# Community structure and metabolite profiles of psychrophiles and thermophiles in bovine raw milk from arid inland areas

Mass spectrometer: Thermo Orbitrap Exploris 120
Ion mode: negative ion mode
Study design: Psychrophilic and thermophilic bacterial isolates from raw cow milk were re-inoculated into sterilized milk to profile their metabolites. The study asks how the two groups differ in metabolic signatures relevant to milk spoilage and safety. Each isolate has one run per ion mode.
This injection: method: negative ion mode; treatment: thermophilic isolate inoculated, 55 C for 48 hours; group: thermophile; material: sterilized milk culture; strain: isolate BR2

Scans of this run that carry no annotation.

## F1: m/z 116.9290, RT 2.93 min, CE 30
73.0298 <0.02>
99.9261 <0.02>
116.9290 <1.00>

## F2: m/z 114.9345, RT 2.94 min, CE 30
49.5382 <0.12>
102.9895 <0.27>
114.9345 <1.00>

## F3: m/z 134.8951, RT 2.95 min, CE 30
45.6438 <0.08>
49.5613 <0.08>
52.4859 <0.07>
68.0689 <0.07>
98.2099 <0.08>
134.8953 <1.00>

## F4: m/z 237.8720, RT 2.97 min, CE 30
80.0976 <0.24>
148.9115 <0.23>
191.1344 <0.23>
237.8720 <1.00>

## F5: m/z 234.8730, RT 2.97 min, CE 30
62.0630 <0.04>
119.0351 <0.04>
185.0119 <0.04>
220.0485 <0.05>
234.8730 <1.00>

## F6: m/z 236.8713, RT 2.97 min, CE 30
51.9818 <0.39>
117.9497 <0.42>
122.8947 <0.47>
236.8721 <1.00>

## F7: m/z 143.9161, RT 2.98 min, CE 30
99.9262 <1.00>
100.0775 <0.02>
100.9263 <0.02>
143.9161 <0.29>

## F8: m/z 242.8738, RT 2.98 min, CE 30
133.1403 <0.39>
196.1014 <0.35>
230.7786 <0.37>
242.8728 <1.00>

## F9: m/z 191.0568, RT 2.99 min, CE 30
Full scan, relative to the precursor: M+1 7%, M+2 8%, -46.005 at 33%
59.9981 <0.41>
66.9978 <0.48>
129.0206 <0.89>
129.0577 <0.54>
140.0885 <0.53>
161.9321 <0.41>
173.0462 <1.00>
191.0584 <0.51>

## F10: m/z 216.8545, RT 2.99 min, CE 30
48.4963 <0.51>
56.3527 <0.45>
79.6740 <0.45>
82.7330 <0.46>
85.5794 <0.47>
105.6358 <0.51>
136.6991 <0.48>
199.8516 <1.00>
216.8549 <0.88>

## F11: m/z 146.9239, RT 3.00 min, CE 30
44.9984 <0.52>
102.9338 <0.43>
118.9670 <1.00>
122.8968 <0.33>

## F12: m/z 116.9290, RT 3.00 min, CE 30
73.0298 <0.02>
99.9262 <0.02>
116.9290 <1.00>

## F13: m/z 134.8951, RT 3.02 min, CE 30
81.8818 <0.09>
134.8952 <1.00>

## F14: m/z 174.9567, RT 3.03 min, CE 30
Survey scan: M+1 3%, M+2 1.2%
44.9984 <0.20>
118.9668 <0.08>
146.9617 <1.00>
174.9566 <0.09>

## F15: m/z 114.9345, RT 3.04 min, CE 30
71.0143 <0.15>
85.0158 <0.12>
85.9036 <0.10>
86.9937 <0.12>
92.0192 <0.10>
102.9894 <0.12>
114.9346 <1.00>

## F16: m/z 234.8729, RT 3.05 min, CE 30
57.6752 <0.24>
65.7270 <0.24>
116.5307 <0.23>
117.5833 <0.22>
120.0504 <0.25>
120.5194 <0.25>
161.2266 <0.24>
198.4431 <0.24>
234.8741 <1.00>

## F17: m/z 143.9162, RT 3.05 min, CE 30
99.9262 <1.00>
100.9267 <0.03>
143.9162 <0.29>

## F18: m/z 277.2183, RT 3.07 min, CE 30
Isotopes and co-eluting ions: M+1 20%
63.3245 <0.49>
122.8362 <0.57>
231.4065 <0.46>
245.9406 <0.52>
277.2189 <1.00>

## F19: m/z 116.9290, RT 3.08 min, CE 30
73.0298 <0.02>
99.9262 <0.02>
116.9290 <1.00>

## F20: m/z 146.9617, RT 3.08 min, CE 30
44.9985 <0.48>
56.0375 <0.25>
102.9340 <0.26>
118.9669 <1.00>

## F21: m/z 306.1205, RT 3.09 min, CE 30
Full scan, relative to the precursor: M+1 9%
51.7358 <0.92>
55.5627 <0.81>
69.5872 <0.74>
69.7927 <0.81>
78.8298 <0.77>
80.9598 <0.77>
83.7271 <1.00>
134.4111 <0.86>
179.6969 <0.72>
188.8612 <0.78>
203.2949 <0.84>
268.8823 <0.76>

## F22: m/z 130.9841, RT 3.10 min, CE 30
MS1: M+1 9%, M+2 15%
44.9984 <0.57>
53.0093 <0.33>
59.9319 <0.36>
102.9892 <1.00>

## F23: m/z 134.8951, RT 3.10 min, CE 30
40.8974 <0.06>
45.1051 <0.08>
51.6464 <0.09>
53.8255 <0.08>
59.7855 <0.09>
70.5209 <0.08>
72.8674 <0.07>
79.6041 <0.08>
91.3492 <0.07>
124.0554 <0.08>
134.8952 <1.00>

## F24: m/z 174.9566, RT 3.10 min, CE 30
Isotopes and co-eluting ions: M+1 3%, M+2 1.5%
44.9984 <0.21>
118.9667 <0.09>
130.0598 <0.02>
146.9617 <1.00>
174.9565 <0.07>

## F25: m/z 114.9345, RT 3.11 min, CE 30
66.9088 <0.10>
102.9892 <0.19>
114.9347 <1.00>

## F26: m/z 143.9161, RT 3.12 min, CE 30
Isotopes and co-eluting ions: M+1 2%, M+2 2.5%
99.9262 <1.00>
143.9162 <0.27>

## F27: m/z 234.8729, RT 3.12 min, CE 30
81.4675 <0.34>
196.1815 <0.37>
234.8734 <1.00>

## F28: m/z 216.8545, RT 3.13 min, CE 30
65.9301 <0.64>
71.4218 <0.67>
72.7770 <0.71>
143.7959 <0.71>
144.4391 <0.82>
156.6196 <0.69>
199.8520 <1.00>
216.8543 <0.93>

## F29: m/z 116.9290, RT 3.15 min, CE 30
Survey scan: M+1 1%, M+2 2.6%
73.0298 <0.02>
99.9261 <0.02>
116.9290 <1.00>

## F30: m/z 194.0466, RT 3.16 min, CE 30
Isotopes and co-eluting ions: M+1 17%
65.5901 <0.06>
116.9283 <0.05>
138.0564 <0.07>
176.8958 <1.00>

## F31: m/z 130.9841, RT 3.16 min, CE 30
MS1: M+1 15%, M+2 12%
70.9161 <0.25>
100.8538 <0.26>
102.9894 <1.00>

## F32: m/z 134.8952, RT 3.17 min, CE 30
41.0508 <0.01>
43.9530 <0.01>
92.0255 <0.02>
134.8952 <1.00>

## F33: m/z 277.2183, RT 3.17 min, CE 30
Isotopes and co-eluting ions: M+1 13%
52.7768 <0.47>
77.0787 <0.46>
114.5011 <0.46>
126.4029 <0.49>
130.1588 <0.54>
236.3114 <0.50>
268.3896 <0.46>
277.2193 <1.00>

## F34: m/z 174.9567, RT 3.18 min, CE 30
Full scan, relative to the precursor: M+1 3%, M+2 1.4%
44.9984 <0.20>
118.9668 <0.08>
146.9617 <1.00>
174.9566 <0.09>

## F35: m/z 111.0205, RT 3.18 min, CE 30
41.9988 <0.44>
55.9450 <0.18>
77.9145 <0.14>
107.9023 <0.15>
111.0202 <1.00>

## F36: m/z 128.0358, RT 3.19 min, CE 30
128.0352 <1.00>

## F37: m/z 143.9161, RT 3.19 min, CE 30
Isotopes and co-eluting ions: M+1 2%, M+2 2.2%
99.9262 <1.00>
100.9265 <0.03>
143.9161 <0.29>

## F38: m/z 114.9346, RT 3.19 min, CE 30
102.9897 <0.22>
110.9234 <0.12>
114.9347 <1.00>

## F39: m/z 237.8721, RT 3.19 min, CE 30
61.2507 <0.32>
111.6986 <0.27>
129.4796 <0.32>
159.4648 <0.26>
197.1315 <0.29>
237.8721 <1.00>

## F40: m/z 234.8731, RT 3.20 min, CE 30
115.8752 <0.27>
145.9310 <0.32>
153.8565 <0.31>
234.8734 <1.00>

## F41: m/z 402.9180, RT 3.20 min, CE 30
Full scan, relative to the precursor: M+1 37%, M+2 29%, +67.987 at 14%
65.0382 <0.20>
149.0184 <0.22>
158.9787 <0.32>
174.9571 <1.00>
183.2090 <0.24>

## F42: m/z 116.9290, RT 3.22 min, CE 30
73.0298 <0.02>
99.9263 <0.02>
116.9290 <1.00>

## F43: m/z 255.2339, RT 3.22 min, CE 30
103.0410 <0.25>
148.8852 <0.28>
149.1163 <0.22>
255.2358 <1.00>

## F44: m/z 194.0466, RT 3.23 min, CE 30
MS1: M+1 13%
102.1388 <0.05>
138.0573 <0.06>
166.0097 <0.05>
176.8961 <1.00>

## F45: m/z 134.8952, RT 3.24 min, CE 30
92.0263 <0.01>
99.9262 <0.01>
134.8952 <1.00>

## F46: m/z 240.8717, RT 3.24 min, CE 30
56.5166 <0.21>
176.1248 <0.23>
233.3734 <0.22>
240.8719 <1.00>

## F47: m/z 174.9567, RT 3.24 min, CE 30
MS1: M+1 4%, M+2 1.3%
44.9984 <0.21>
118.9667 <0.09>
146.9617 <1.00>
174.9566 <0.09>

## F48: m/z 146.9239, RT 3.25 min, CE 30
44.9984 <0.69>
48.3456 <0.23>
55.6524 <0.22>
59.8323 <0.28>
82.3289 <0.26>
88.5713 <0.35>
102.9340 <0.61>
118.9672 <1.00>

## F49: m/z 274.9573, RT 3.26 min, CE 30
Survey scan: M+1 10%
55.7883 <0.71>
61.8143 <0.75>
69.0866 <0.78>
147.7678 <0.78>
159.9071 <0.88>
177.9027 <1.00>

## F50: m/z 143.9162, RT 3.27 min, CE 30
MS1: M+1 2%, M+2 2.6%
99.9262 <1.00>
100.9265 <0.03>
143.9162 <0.29>

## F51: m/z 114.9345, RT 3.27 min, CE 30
41.6708 <0.13>
46.1927 <0.13>
50.1136 <0.12>
57.0967 <0.13>
75.3513 <0.12>
99.8986 <0.12>
102.9889 <0.23>
114.9344 <1.00>

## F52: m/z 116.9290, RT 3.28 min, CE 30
73.0298 <0.02>
99.9261 <0.02>
116.9290 <1.00>

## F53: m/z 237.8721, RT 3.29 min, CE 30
59.0583 <0.29>
111.1352 <0.28>
195.1989 <0.29>
199.1325 <0.31>
237.8725 <1.00>

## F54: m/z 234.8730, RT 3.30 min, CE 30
55.0180 <0.25>
57.6914 <0.27>
85.4483 <0.25>
111.4055 <0.26>
234.8737 <1.00>

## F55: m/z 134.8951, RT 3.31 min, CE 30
92.0256 <0.02>
134.8952 <1.00>

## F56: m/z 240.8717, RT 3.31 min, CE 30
84.9902 <0.25>
225.3704 <0.21>
240.8726 <1.00>

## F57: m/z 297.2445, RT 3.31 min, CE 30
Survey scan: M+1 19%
59.7597 <0.21>
65.4960 <0.22>
127.4841 <0.20>
297.2466 <1.00>

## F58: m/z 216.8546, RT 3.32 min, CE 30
52.6638 <0.56>
54.9695 <0.64>
92.5994 <0.65>
96.2946 <0.56>
116.9291 <0.74>
216.8551 <1.00>

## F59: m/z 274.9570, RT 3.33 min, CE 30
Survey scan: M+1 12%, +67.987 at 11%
100.9557 <0.83>
158.9790 <1.00>
177.9040 <0.89>
222.3516 <0.77>

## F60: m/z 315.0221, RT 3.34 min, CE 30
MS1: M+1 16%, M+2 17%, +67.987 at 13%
50.4261 <0.82>
127.8180 <0.81>
134.8059 <1.00>
174.0087 <0.99>
196.4332 <0.89>

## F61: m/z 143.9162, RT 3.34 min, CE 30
99.9262 <1.00>
100.9262 <0.03>
143.9162 <0.31>

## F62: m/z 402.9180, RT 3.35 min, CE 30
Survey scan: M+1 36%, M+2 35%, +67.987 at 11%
56.3528 <0.20>
119.2020 <0.20>
158.9799 <0.39>
174.9557 <1.00>
264.8564 <0.21>

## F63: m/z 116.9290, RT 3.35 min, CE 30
73.0298 <0.02>
99.9262 <0.02>
116.9291 <1.00>
